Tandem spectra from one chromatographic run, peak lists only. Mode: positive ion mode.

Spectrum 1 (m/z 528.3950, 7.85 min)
{184.0740:100%|104.1074:57%|511.3904:26%|184.0956:9%|96.0610:7%|243.2976:7%|126.0961:7%|111.0185:7%|99.9901:7%|93.8636:6%}

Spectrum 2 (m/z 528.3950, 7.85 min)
{511.4052:100%|184.0475:32%|510.4480:19%}

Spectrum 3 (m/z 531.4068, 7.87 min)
{184.0740:100%|104.1073:45%|185.0776:27%|105.1105:11%|512.3939:11%|531.4081:9%|186.0784:7%|513.3987:3%|347.3380:2%}

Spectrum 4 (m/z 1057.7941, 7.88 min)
{529.4009:100%|184.0739:83%|104.1073:58%|511.3903:14%|530.4037:4%|258.1109:3%}

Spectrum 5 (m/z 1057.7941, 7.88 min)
{529.7423:100%|632.4716:24%|511.4786:17%|528.7010:7%|543.4737:6%}

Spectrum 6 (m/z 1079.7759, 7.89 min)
{492.3099:100%|104.1074:66%|551.3839:52%|146.9825:3%|491.3034:2%}

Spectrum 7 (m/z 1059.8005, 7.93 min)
{184.0740:100%|104.1073:76%|530.4044:65%|529.4010:45%|531.4071:41%|185.0775:18%|105.1104:13%|512.3952:9%|513.3975:7%|186.0785:7%|511.3899:6%|258.1108:3%}

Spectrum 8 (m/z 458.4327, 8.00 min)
{441.3115:100%|102.1012:91%|441.9377:5%|315.3279:2%}

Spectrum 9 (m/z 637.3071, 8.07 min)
{581.8403:100%|581.1809:89%|525.2327:11%}

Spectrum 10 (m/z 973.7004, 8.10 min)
{487.3212:100%|469.2845:21%|346.3135:14%|912.5982:4%|955.6723:2%|488.4765:2%}

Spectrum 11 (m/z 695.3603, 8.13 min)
{635.4684:100%|667.4765:57%|678.7021:56%|677.9929:55%|531.4120:45%|636.1223:34%|625.4255:30%|327.0371:30%|486.4289:29%|620.1124:26%|637.2932:24%|479.4975:22%|657.5651:21%|337.2842:21%}

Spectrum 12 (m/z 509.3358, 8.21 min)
{466.2694:100%|448.2937:93%|491.2804:16%|465.3578:3%}

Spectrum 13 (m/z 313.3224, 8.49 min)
{313.3229:100%|268.2646:53%}

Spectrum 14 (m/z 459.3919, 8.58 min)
{369.3022:100%|442.3061:76%|441.3577:24%|368.6731:15%|159.0836:9%|367.2643:4%|427.3737:3%|301.3616:2%|431.4696:2%}

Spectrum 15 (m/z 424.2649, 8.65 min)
{301.1690:100%|225.1069:33%|105.0656:11%|329.2238:6%}

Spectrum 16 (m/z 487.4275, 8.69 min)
{240.2178:100%|230.1669:33%|271.2455:20%|469.3251:10%|248.1678:5%|346.3155:4%|444.2479:2%}

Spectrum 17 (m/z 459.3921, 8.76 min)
{442.3456:100%|441.2935:20%|369.3445:12%|301.3302:11%|377.2645:9%|403.4397:5%|316.3386:2%}

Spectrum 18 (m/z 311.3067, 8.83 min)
{282.2801:100%|268.2644:77%|311.3098:70%|101.1075:6%|242.2485:4%}

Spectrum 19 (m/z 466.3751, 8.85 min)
{449.3355:100%|267.1223:44%|448.3897:39%|116.9844:13%|271.1965:12%|315.3137:8%|161.0208:8%|249.0584:7%|423.3271:6%|205.1065:3%|389.2884:3%}

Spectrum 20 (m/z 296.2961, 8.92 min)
{109.1473:100%|279.2973:100%|278.3131:89%|251.2191:60%|111.1261:51%|186.1015:46%|252.2261:32%|129.0345:28%|236.3006:27%|125.1463:23%|128.1563:22%|95.1199:21%|243.2304:16%|226.2466:13%}

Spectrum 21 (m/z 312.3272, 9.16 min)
{312.3276:100%|268.2648:30%}

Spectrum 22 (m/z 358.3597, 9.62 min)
{297.3444:100%|147.1379:26%|116.1513:24%|145.1879:18%|88.0710:15%|132.0695:15%|298.3452:13%|326.6550:12%|130.1564:12%|146.0565:10%|175.1292:8%|131.0867:8%|106.1352:7%|272.2993:5%}

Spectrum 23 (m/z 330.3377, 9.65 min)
{312.3376:100%|269.2688:24%|313.3912:17%|106.0460:10%|262.8310:4%|270.3325:4%|88.1064:3%|186.1129:2%}

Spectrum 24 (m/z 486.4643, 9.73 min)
{102.1057:100%|385.4361:41%|468.4380:35%|469.4619:17%|399.3937:16%|360.2656:11%|359.1960:10%|401.6747:9%|427.3695:6%|384.4698:6%|450.4068:6%|428.2808:5%|370.3292:5%|321.2300:5%}

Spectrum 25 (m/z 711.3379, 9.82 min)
{693.4866:100%|651.3386:81%|629.4224:62%|523.4423:31%|652.5291:26%|628.7362:24%|548.1752:23%|694.5302:21%|653.7221:21%|475.5523:20%|422.3325:19%|524.1987:18%|612.5293:18%|665.3663:16%}

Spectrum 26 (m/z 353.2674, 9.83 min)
{353.2672:100%|322.3107:2%|164.1796:1%|295.1727:1%|349.6713:1%|204.9421:1%|338.7576:1%|200.8796:1%}

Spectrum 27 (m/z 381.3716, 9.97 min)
{323.9545:100%|302.7439:71%|146.8506:71%|167.1798:69%|293.3133:62%|363.3019:61%|275.0320:58%|178.7905:58%|269.2698:58%|120.8538:57%|196.8825:56%}

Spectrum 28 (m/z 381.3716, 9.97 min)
{364.3671:100%|363.4048:70%|335.1619:10%|322.6936:7%|269.3029:6%|323.3762:5%|267.2615:5%|249.2664:5%|299.0598:4%|277.3468:3%|297.2507:3%|296.0806:3%|340.3167:3%|309.3491:3%}

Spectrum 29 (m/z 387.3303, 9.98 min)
{326.4037:100%|324.3741:23%}

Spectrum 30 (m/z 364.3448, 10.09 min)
{290.3362:100%|346.4091:79%|254.3097:31%|345.4239:21%|289.3054:7%|270.2605:5%|344.3659:2%|103.1090:2%|291.1295:2%}

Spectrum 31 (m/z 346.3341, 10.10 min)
{272.2798:100%|254.2859:31%|271.3078:25%|290.2820:15%|328.3828:13%|135.0774:8%|298.3713:5%|136.1660:5%|112.1298:4%|121.1608:3%|109.1217:3%|164.1865:3%|140.1732:3%|149.1833:3%}

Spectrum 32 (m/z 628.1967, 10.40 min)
{611.5230:100%|610.5057:94%|510.2287:86%|371.0529:52%|609.7197:38%|438.4900:26%|323.2419:24%|341.3742:23%|355.1155:20%|593.2620:18%|568.1917:16%|342.2779:15%|566.7766:15%|570.4979:14%}

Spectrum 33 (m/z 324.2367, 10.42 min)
{135.0810:100%|324.2371:22%}

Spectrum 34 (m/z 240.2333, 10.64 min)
{181.1778:100%|149.8823:62%|86.0915:37%|207.2574:36%|222.2104:31%|196.0216:27%|194.1724:20%|206.1548:20%|72.0271:19%|176.1260:18%|178.1409:15%|113.0791:10%|114.0118:10%|90.0889:8%}

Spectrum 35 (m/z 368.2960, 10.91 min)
{350.3493:100%|216.1672:27%|351.3995:14%|217.2076:10%|322.3708:10%|309.3127:9%|332.3921:9%|310.2372:6%|307.1290:5%|315.3849:4%|327.1492:4%|271.2168:3%|111.0365:3%|316.3887:3%}

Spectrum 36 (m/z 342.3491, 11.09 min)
{300.3289:100%|324.3297:87%|297.2984:62%|323.9608:54%|159.8154:50%|134.8574:50%|277.1099:49%|179.0155:48%|236.2678:47%|151.8438:46%|147.1183:46%|285.8692:46%|106.0141:44%|250.9194:43%}

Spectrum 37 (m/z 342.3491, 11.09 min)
{324.3536:100%|282.2899:26%|149.1804:22%|283.3469:22%|326.6664:22%|286.2881:19%|182.2172:17%|144.9793:13%|119.0846:12%|139.1026:11%|256.2606:10%|238.2552:10%|167.1014:10%|196.8322:9%}

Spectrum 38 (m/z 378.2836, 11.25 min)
{135.0809:100%|100.1124:89%|378.2851:21%}

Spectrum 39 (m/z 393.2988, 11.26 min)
{375.2943:100%|333.3244:27%|334.3166:18%|231.2426:18%|384.8181:18%|154.9665:16%|335.2337:15%|337.1107:15%|253.0554:14%|376.3873:13%|239.1869:13%|357.4323:13%|313.1548:11%|234.2486:10%}

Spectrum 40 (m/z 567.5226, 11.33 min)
{240.2106:100%|271.2479:83%|253.2296:80%|368.3290:28%|297.2693:3%|491.3690:2%|328.3227:2%|549.4218:2%}

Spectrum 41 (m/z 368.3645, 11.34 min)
{324.3635:100%|269.1113:44%|350.3677:39%|351.3913:19%|308.3804:9%|327.2363:8%|187.2338:6%|243.9703:6%|332.1544:4%|322.2964:4%|250.2645:4%|226.2810:4%|269.7367:3%|264.1764:3%}

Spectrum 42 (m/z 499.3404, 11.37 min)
{481.2619:100%|482.4491:72%|463.4052:39%|331.6574:38%|439.2393:34%|480.3833:33%|441.2200:29%|415.1315:27%|362.4008:26%|367.4031:25%|297.2989:20%|394.4493:20%|487.2824:19%|438.5364:19%}

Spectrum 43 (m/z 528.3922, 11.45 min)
{519.3774:100%|295.2248:44%|511.3967:37%|441.4229:24%|510.3939:22%|393.4545:15%|509.5191:11%|330.3206:10%|447.1622:10%|271.3134:9%|429.3444:8%|492.4498:7%|334.3622:7%|520.3031:7%}

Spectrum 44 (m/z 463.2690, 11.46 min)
{301.1605:100%|302.1683:19%|184.0900:15%|351.1437:11%|185.0974:5%|350.1357:2%}

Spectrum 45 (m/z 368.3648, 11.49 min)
{324.3827:100%|350.3491:68%|351.3936:10%|143.1413:8%|123.1035:7%|281.2921:6%|265.0384:6%|327.1979:5%|302.3709:5%|282.7190:5%|229.2052:5%|200.0317:4%|309.3009:4%|159.1315:4%}

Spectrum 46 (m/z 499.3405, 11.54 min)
{481.3911:100%|332.3436:57%|441.3015:51%|482.3018:50%|439.1209:42%|480.6548:37%|327.2947:27%|367.2528:24%|490.9232:23%|361.2769:22%|359.3078:20%|453.2786:18%|230.2831:18%|471.2740:17%}

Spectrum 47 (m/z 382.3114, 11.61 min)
{382.3118:100%|364.3021:2%}

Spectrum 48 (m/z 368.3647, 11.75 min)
{350.4191:100%|182.1707:64%|324.3473:49%|200.0703:42%|310.3304:33%|351.3747:31%|225.1846:22%|251.1910:14%|283.1052:13%|327.2160:11%|308.7512:11%|276.3133:10%|81.1135:9%|241.1855:9%}

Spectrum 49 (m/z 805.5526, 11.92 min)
{414.2590:100%|413.2587:65%|415.2438:62%}

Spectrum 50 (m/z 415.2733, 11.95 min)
{415.2736:100%|302.1455:35%|303.1479:26%|301.1422:15%|189.0165:7%|190.0199:6%|171.0060:4%|172.0091:3%|191.0217:2%|173.0108:2%}

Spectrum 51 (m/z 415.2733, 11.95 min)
{302.1693:100%|301.1627:47%|303.1437:24%|170.9912:5%|189.0727:4%|397.4515:2%}

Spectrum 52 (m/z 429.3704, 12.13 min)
{341.0064:100%|411.3732:76%|371.1921:18%|359.2936:17%|412.3734:13%|319.0137:13%|165.0805:13%|395.3059:13%|347.1802:12%|397.4146:12%|420.8657:10%|342.1604:10%|344.1771:10%|383.9004:9%}

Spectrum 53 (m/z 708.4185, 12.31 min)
{708.4249:100%|184.1125:74%|691.6426:62%|626.0466:52%|698.8380:48%|632.6035:46%|621.5128:45%|650.7242:37%|667.9659:35%|690.6276:34%|673.5578:31%|678.3096:27%|541.0449:24%|677.0936:21%}

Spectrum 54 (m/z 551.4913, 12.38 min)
{293.2601:100%|523.7313:15%|133.0755:14%|191.9797:13%|147.0415:13%|227.2654:11%|167.8422:11%|255.9438:11%|269.3322:11%|92.0104:10%}

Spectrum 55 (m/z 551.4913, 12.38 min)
{493.3516:100%|475.2989:25%|533.5582:2%|495.3083:2%}

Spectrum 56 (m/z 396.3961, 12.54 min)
{330.3340:100%|234.8748:73%|97.9219:70%|273.1213:66%|102.9630:65%|159.0292:61%|254.9933:61%|208.7894:60%|304.2580:58%|126.0891:57%|393.3732:57%|219.7698:57%|145.0756:56%|311.8272:54%}

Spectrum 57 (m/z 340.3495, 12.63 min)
{257.2888:100%|256.2964:38%|258.2677:16%|158.1866:3%}

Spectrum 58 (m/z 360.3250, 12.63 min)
{359.3726:100%|360.3742:15%|360.3291:11%|360.2697:2%|359.3058:1%|359.2939:1%}

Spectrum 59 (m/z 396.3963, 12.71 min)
{378.4369:100%|379.2496:75%|351.2120:50%|337.4020:43%|276.2829:41%|339.3691:34%|244.2701:33%|314.3132:30%|143.1030:24%|379.8893:24%|172.1391:24%|313.2927:23%|157.1086:21%|249.8843:19%}

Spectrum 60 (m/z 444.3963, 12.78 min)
{427.2982:100%|426.2531:49%|233.2014:37%|408.3396:30%|277.3365:30%|278.1715:30%|425.3345:29%|304.0941:28%|301.1788:26%|246.2876:25%|384.2523:24%|248.2515:20%|401.2280:20%|403.3910:20%}

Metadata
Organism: Homo sapiens
Mass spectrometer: LTQ Orbitrap Velos
Preparation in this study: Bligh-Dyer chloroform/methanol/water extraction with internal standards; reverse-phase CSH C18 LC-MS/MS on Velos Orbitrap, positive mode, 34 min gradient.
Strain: HEK293T
Time: 48 h
Material: cells
Treatment: viral protein NSP5 C145A mutant plasmid
Dataset: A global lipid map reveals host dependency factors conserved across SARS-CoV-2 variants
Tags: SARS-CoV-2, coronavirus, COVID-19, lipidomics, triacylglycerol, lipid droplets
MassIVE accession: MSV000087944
